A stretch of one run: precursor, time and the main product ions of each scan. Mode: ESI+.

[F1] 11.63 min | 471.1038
101.047 ... 5, 116.054 ... 66, 117.058 ... 5, 118.054 ... 9, 128.137 ... 6, 172.116 ... 100, 173.119 ... 8, 174.113 ... 8, 180.042 ... 4, 282.880 ... 5, 285.030 ... 5, 288.032 ... 4, 322.890 ... 4, 469.332 ... 4, 469.385 ... 8, 471.102 ... 41

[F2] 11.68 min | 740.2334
241.192 ... 4, 347.032 ... 4, 365.036 ... 4, 375.021 ... 4, 377.023 ... 3, 415.055 ... 5, 415.109 ... 4, 417.102 ... 4, 431.082 ... 12, 432.089 ... 4, 433.082 ... 13, 434.132 ... 3, 449.098 ... 17, 451.098 ... 8, 643.146 ... 4, 645.143 ... 4, 683.180 ... 4, 684.199 ... 3, 699.208 ... 100, 700.209 ... 36, 701.206 ... 57, 701.326 ... 5, 702.207 ... 23, 703.204 ... 9, 737.517 ... 14, 738.519 ... 7, 740.234 ... 6

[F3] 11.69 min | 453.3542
184.209 ... 5, 312.356 ... 10, 359.747 ... 6, 393.330 ... 9, 413.267 ... 8, 451.359 ... 4, 453.354 ... 100

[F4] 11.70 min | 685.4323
242.248 ... 19, 266.284 ... 13, 284.293 ... 37, 302.303 ... 7, 490.492 ... 6, 508.503 ... 25, 509.520 ... 12, 526.517 ... 100, 527.512 ... 18, 548.504 ... 9, 549.495 ... 9, 550.519 ... 12, 643.299 ... 5, 681.514 ... 5, 682.554 ... 6, 683.455 ... 8, 683.511 ... 6, 685.436 ... 30

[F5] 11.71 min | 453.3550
185.215 ... 6, 300.886 ... 5, 413.251 ... 4, 453.355 ... 100

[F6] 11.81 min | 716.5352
95.085 ... 11, 164.009 ... 27, 194.999 ... 9, 307.268 ... 11, 313.271 ... 16, 326.306 ... 9, 348.286 ... 36, 349.281 ... 9, 362.307 ... 26, 402.822 ... 12, 404.250 ... 17, 552.530 ... 19, 572.507 ... 17, 573.501 ... 16, 574.519 ... 54, 575.515 ... 46, 576.521 ... 10, 577.496 ... 10, 592.526 ... 12, 593.528 ... 14, 671.464 ... 16, 672.489 ... 16, 673.487 ... 18, 712.561 ... 21, 713.452 ... 15, 713.523 ... 47, 714.523 ... 40, 716.535 ... 100

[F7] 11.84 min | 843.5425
416.263 ... 4, 447.389 ... 3, 469.288 ... 3, 495.293 ... 4, 639.491 ... 3, 681.475 ... 3, 709.521 ... 4, 710.552 ... 9, 711.553 ... 5, 737.501 ... 3, 777.538 ... 4, 778.554 ... 4, 781.534 ... 3, 840.749 ... 4, 841.064 ... 4, 841.558 ... 3, 843.539 ... 100

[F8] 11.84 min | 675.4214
109.099 ... 5, 125.140 ... 8, 184.076 ... 11, 207.213 ... 7, 239.240 ... 6, 268.262 ... 9, 282.285 ... 6, 533.475 ... 6, 537.402 ... 7, 537.486 ... 78, 538.485 ... 27, 640.445 ... 7, 672.485 ... 8, 672.920 ... 5, 673.495 ... 25, 675.427 ... 100

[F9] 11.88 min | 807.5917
109.023 ... 8, 124.934 ... 7, 125.002 ... 9, 146.979 ... 12, 158.960 ... 6, 185.994 ... 15, 264.267 ... 6, 279.269 ... 8, 339.299 ... 9, 367.289 ... 9, 369.301 ... 7, 484.320 ... 8, 497.305 ... 13, 518.341 ... 6, 523.324 ... 50, 524.322 ... 13, 525.337 ... 29, 526.344 ... 21, 625.504 ... 6, 625.774 ... 9, 737.517 ... 31, 738.518 ... 15, 739.506 ... 11, 739.542 ... 14, 788.439 ... 9, 805.494 ... 18, 805.588 ... 13, 807.593 ... 100

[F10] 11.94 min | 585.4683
264.269 ... 5, 347.265 ... 3, 382.830 ... 6, 385.174 ... 6, 387.168 ... 6, 421.141 ... 4, 538.919 ... 5, 582.377 ... 4, 583.445 ... 9, 585.471 ... 100

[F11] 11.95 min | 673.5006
335.210 ... 12, 413.237 ... 8, 533.471 ... 10, 537.484 ... 29, 537.544 ... 13, 541.363 ... 14, 606.788 ... 11, 634.455 ... 7, 635.445 ... 7, 653.430 ... 8, 670.456 ... 8, 670.540 ... 12, 671.430 ... 9, 671.492 ... 9, 673.496 ... 100

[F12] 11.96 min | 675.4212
95.085 ... 2, 109.100 ... 2, 111.115 ... 1, 123.115 ... 1, 165.159 ... 1, 225.218 ... 1, 239.237 ... 2, 243.101 ... 1, 263.128 ... 2, 299.256 ... 1, 313.273 ... 1, 325.269 ... 1, 335.221 ... 3, 343.269 ... 1, 380.792 ... 1, 391.248 ... 1, 419.181 ... 2, 537.485 ... 6, 538.491 ... 3, 541.353 ... 3, 567.479 ... 1, 593.498 ... 1, 615.453 ... 1, 672.480 ... 1, 672.575 ... 2, 673.503 ... 9, 673.596 ... 2, 675.423 ... 100

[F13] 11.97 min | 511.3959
273.182 ... 6, 382.836 ... 5, 450.811 ... 17, 451.380 ... 7, 452.381 ... 5, 469.373 ... 7, 487.392 ... 8, 508.546 ... 6, 509.419 ... 8, 511.395 ... 100

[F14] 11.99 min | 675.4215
109.100 ... 3, 119.085 ... 1, 135.081 ... 1, 237.133 ... 1, 263.124 ... 2, 268.264 ... 1, 282.277 ... 1, 285.240 ... 1, 299.260 ... 1, 335.217 ... 1, 336.224 ... 1, 370.233 ... 1, 391.249 ... 1, 400.232 ... 1, 419.177 ... 4, 420.189 ... 1, 537.488 ... 4, 538.492 ... 3, 541.356 ... 1, 542.360 ... 1, 593.501 ... 1, 605.495 ... 1, 638.977 ... 1, 642.459 ... 1, 663.484 ... 1, 673.502 ... 6, 673.597 ... 1, 675.423 ... 100

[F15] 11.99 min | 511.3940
265.969 ... 6, 393.332 ... 6, 451.375 ... 17, 452.386 ... 14, 469.381 ... 5, 471.109 ... 12, 472.120 ... 6, 492.504 ... 5, 508.569 ... 5, 509.565 ... 8, 511.395 ... 100

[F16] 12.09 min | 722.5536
120.969 ... 3, 146.988 ... 4, 167.981 ... 3, 184.072 ... 5, 211.211 ... 3, 287.196 ... 4, 301.213 ... 3, 335.220 ... 4, 353.216 ... 4, 388.283 ... 4, 401.202 ... 3, 466.229 ... 3, 480.263 ... 4, 490.815 ... 3, 542.499 ... 3, 550.483 ... 4, 562.518 ... 8, 563.540 ... 5, 580.584 ... 4, 585.491 ... 5, 665.462 ... 5, 685.445 ... 7, 686.464 ... 3, 719.464 ... 7, 719.536 ... 5, 720.453 ... 4, 720.540 ... 5, 722.554 ... 100

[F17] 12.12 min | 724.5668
109.098 ... 5, 120.969 ... 4, 146.987 ... 3, 158.967 ... 3, 164.005 ... 4, 167.985 ... 4, 203.055 ... 8, 252.259 ... 4, 265.259 ... 3, 301.197 ... 3, 423.191 ... 3, 423.374 ... 3, 540.471 ... 3, 542.507 ... 4, 549.519 ... 3, 562.518 ... 10, 563.531 ... 4, 585.482 ... 5, 603.520 ... 4, 685.422 ... 6, 685.463 ... 7, 686.441 ... 6, 721.486 ... 5, 721.596 ... 11, 721.919 ... 4, 722.553 ... 61, 722.745 ... 4, 724.567 ... 100

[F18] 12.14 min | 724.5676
119.079 ... 2, 120.990 ... 2, 123.125 ... 2, 146.979 ... 4, 165.085 ... 2, 167.983 ... 3, 168.063 ... 1, 184.071 ... 3, 279.267 ... 3, 430.844 ... 2, 438.260 ... 1, 455.782 ... 2, 459.304 ... 3, 480.233 ... 2, 561.497 ... 1, 562.523 ... 9, 563.517 ... 3, 571.490 ... 2, 580.591 ... 1, 610.069 ... 2, 685.430 ... 6, 686.442 ... 4, 721.458 ... 1, 721.558 ... 2, 721.585 ... 2, 722.472 ... 4, 722.559 ... 15, 724.568 ... 100

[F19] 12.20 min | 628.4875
560.500 ... 100, 561.501 ... 31, 561.604 ... 8, 562.515 ... 11, 563.501 ... 5, 564.497 ... 9, 565.474 ... 6

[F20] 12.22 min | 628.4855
123.943 ... 8, 340.364 ... 5, 344.842 ... 6, 375.186 ... 8, 520.790 ... 5, 560.499 ... 100, 561.507 ... 54, 562.519 ... 16, 564.509 ... 9, 585.383 ... 5, 625.497 ... 14, 625.541 ... 11

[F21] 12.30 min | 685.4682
107.086 ... 15, 203.009 ... 26, 269.239 ... 19, 273.180 ... 18, 287.197 ... 21, 381.252 ... 16, 385.857 ... 17, 404.816 ... 14, 413.241 ... 46, 416.239 ... 17, 427.252 ... 23, 428.261 ... 19, 443.243 ... 30, 521.479 ... 16, 541.444 ... 23, 547.457 ... 14, 550.511 ... 22, 552.530 ... 17, 553.545 ... 16, 560.508 ... 16, 561.497 ... 15, 619.526 ... 29, 641.472 ... 16, 655.470 ... 72, 656.463 ... 30, 681.510 ... 18, 683.529 ... 21, 685.464 ... 100

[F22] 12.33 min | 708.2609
184.071 ... 9, 242.098 ... 6, 437.256 ... 5, 469.307 ... 6, 504.776 ... 6, 516.864 ... 7, 563.501 ... 6, 587.456 ... 7, 651.196 ... 7, 652.215 ... 5, 667.238 ... 100, 668.243 ... 26, 669.234 ... 41, 670.231 ... 19, 671.271 ... 7, 704.530 ... 7, 705.185 ... 6, 705.548 ... 10, 706.186 ... 16, 706.408 ... 6, 706.492 ... 10, 708.264 ... 19

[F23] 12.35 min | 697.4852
109.101 ... 6, 120.968 ... 6, 127.036 ... 7, 164.013 ... 5, 185.039 ... 5, 239.234 ... 7, 243.082 ... 7, 257.209 ... 9, 257.244 ... 4, 258.225 ... 4, 285.211 ... 4, 285.239 ... 4, 313.276 ... 12, 314.270 ... 5, 326.311 ... 7, 327.309 ... 4, 441.248 ... 30, 442.247 ... 7, 469.277 ... 8, 497.308 ... 31, 498.314 ... 7, 535.522 ... 8, 537.491 ... 6, 552.530 ... 6, 553.541 ... 12, 560.496 ... 7, 693.567 ... 4, 697.482 ... 100

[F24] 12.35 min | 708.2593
164.013 ... 6, 184.073 ... 15, 306.286 ... 5, 495.248 ... 6, 511.335 ... 5, 563.492 ... 11, 569.470 ... 4, 571.242 ... 7, 618.514 ... 5, 651.194 ... 7, 653.201 ... 10, 654.197 ... 5, 667.234 ... 100, 668.245 ... 41, 669.235 ... 53, 669.326 ... 11, 670.234 ... 16, 671.238 ... 6, 704.538 ... 7, 705.192 ... 16, 705.433 ... 8, 705.524 ... 12, 705.566 ... 10, 706.193 ... 21, 706.523 ... 8, 706.586 ... 10, 708.265 ... 5

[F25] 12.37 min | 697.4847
97.032 ... 5, 120.968 ... 4, 127.040 ... 6, 164.005 ... 4, 203.050 ... 4, 239.235 ... 4, 257.208 ... 9, 284.298 ... 3, 285.247 ... 5, 313.271 ... 11, 341.261 ... 5, 441.246 ... 21, 442.245 ... 4, 469.278 ... 6, 475.322 ... 4, 497.307 ... 23, 498.304 ... 6, 534.550 ... 4, 537.487 ... 5, 552.532 ... 10, 553.535 ... 13, 554.547 ... 5, 559.462 ... 3, 560.499 ... 8, 693.566 ... 6, 694.542 ... 6, 695.515 ... 3, 697.484 ... 100

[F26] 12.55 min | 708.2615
184.075 ... 5, 279.115 ... 3, 299.028 ... 5, 315.058 ... 5, 317.045 ... 3, 333.068 ... 7, 335.070 ... 4, 383.084 ... 6, 415.110 ... 5, 417.117 ... 4, 433.120 ... 6, 477.159 ... 4, 595.145 ... 4, 611.177 ... 5, 651.207 ... 34, 652.211 ... 14, 653.204 ... 15, 654.208 ... 9, 667.240 ... 100, 667.739 ... 13, 668.240 ... 50, 668.740 ... 10, 669.233 ... 53, 669.734 ... 5, 670.236 ... 18, 671.217 ... 9, 672.221 ... 4, 708.263 ... 27

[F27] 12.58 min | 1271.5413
475.114 ... 5, 494.586 ... 8, 667.231 ... 21, 667.245 ... 10, 667.436 ... 5, 668.246 ... 11, 669.236 ... 15, 672.496 ... 6, 685.498 ... 6, 986.752 ... 8, 1019.446 ... 8, 1271.545 ... 100

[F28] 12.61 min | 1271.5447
471.097 ... 6, 667.237 ... 37, 668.239 ... 6, 669.226 ... 14, 670.233 ... 6, 738.523 ... 5, 926.904 ... 8, 1089.037 ... 7, 1207.474 ... 7, 1271.544 ... 100

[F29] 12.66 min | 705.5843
184.075 ... 28, 299.024 ... 4, 315.048 ... 4, 333.068 ... 7, 334.079 ... 4, 343.041 ... 4, 383.088 ... 6, 415.097 ... 6, 417.122 ... 5, 418.136 ... 4, 433.120 ... 7, 435.112 ... 4, 595.136 ... 4, 611.173 ... 8, 651.208 ... 16, 652.212 ... 16, 653.194 ... 12, 667.234 ... 100, 667.737 ... 26, 668.236 ... 57, 668.739 ... 15, 669.231 ... 38, 669.737 ... 5, 670.231 ... 7, 671.206 ... 9, 685.233 ... 5, 686.258 ... 4, 705.589 ... 5

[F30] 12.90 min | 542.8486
268.302 ... 7, 368.878 ... 7, 392.326 ... 7, 392.829 ... 9, 410.846 ... 7, 428.853 ... 23, 429.847 ... 12, 446.867 ... 24, 454.930 ... 10, 464.872 ... 19, 465.874 ... 7, 467.856 ... 7, 469.167 ... 8, 480.478 ... 31, 480.987 ... 8, 481.489 ... 10, 486.793 ... 9, 489.479 ... 10, 498.494 ... 100, 498.586 ... 8, 498.990 ... 18, 499.982 ... 8, 507.501 ... 74, 507.999 ... 33, 508.487 ... 7, 510.011 ... 15, 516.498 ... 12, 519.005 ... 9

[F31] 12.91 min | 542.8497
368.887 ... 9, 393.833 ... 9, 401.861 ... 9, 410.846 ... 9, 428.857 ... 27, 433.937 ... 9, 442.495 ... 15, 446.863 ... 10, 447.865 ... 11, 448.866 ... 9, 453.844 ... 9, 464.874 ... 15, 465.875 ... 15, 468.864 ... 11, 480.484 ... 24, 480.989 ... 20, 489.481 ... 23, 490.001 ... 10, 498.495 ... 100, 498.604 ... 13, 498.989 ... 19, 499.490 ... 12, 500.487 ... 17, 500.981 ... 10, 507.496 ... 79, 507.998 ... 15, 509.996 ... 13, 519.002 ... 9

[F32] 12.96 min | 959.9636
368.964 ... 4, 424.479 ... 4, 790.321 ... 4, 847.009 ... 4, 902.004 ... 3, 957.998 ... 5, 959.966 ... 100

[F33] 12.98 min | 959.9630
101.985 ... 4, 426.329 ... 4, 746.615 ... 4, 754.678 ... 4, 850.944 ... 5, 901.998 ... 3, 940.980 ... 3, 957.973 ... 3, 959.967 ... 100

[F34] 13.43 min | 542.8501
332.866 ... 9, 350.878 ... 11, 369.876 ... 9, 392.830 ... 12, 410.839 ... 13, 411.855 ... 11, 428.855 ... 30, 433.934 ... 15, 440.067 ... 9, 442.485 ... 14, 446.863 ... 28, 464.871 ... 22, 466.872 ... 9, 471.453 ... 11, 480.487 ... 20, 480.982 ... 14, 489.492 ... 18, 489.992 ... 12, 498.495 ... 90, 498.988 ... 19, 499.129 ... 10, 499.498 ... 13, 504.614 ... 14, 507.498 ... 100, 508.004 ... 24, 510.011 ... 18, 510.995 ... 10, 518.747 ... 9

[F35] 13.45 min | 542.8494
314.860 ... 8, 346.333 ... 10, 374.826 ... 8, 392.838 ... 10, 395.436 ... 9, 410.849 ... 20, 428.852 ... 18, 430.862 ... 11, 433.960 ... 11, 442.489 ... 8, 446.861 ... 34, 448.858 ... 13, 450.883 ... 8, 451.494 ... 12, 453.933 ... 11, 461.839 ... 9, 464.876 ... 24, 480.478 ... 15, 480.985 ... 13, 482.887 ... 9, 489.500 ... 11, 498.495 ... 70, 498.994 ... 30, 507.493 ... 100, 507.996 ... 33, 510.005 ... 10, 510.514 ... 8, 516.513 ... 10

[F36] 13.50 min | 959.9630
406.847 ... 3, 876.584 ... 3, 921.996 ... 2, 940.991 ... 4, 959.962 ... 100

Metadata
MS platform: maXis
Run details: method: C18 reversed-phase UPLC, maXis Q-TOF, positive ESI; time: day 14 (visit 2); clinical group: chronic periodontitis
Study: Periodontitis
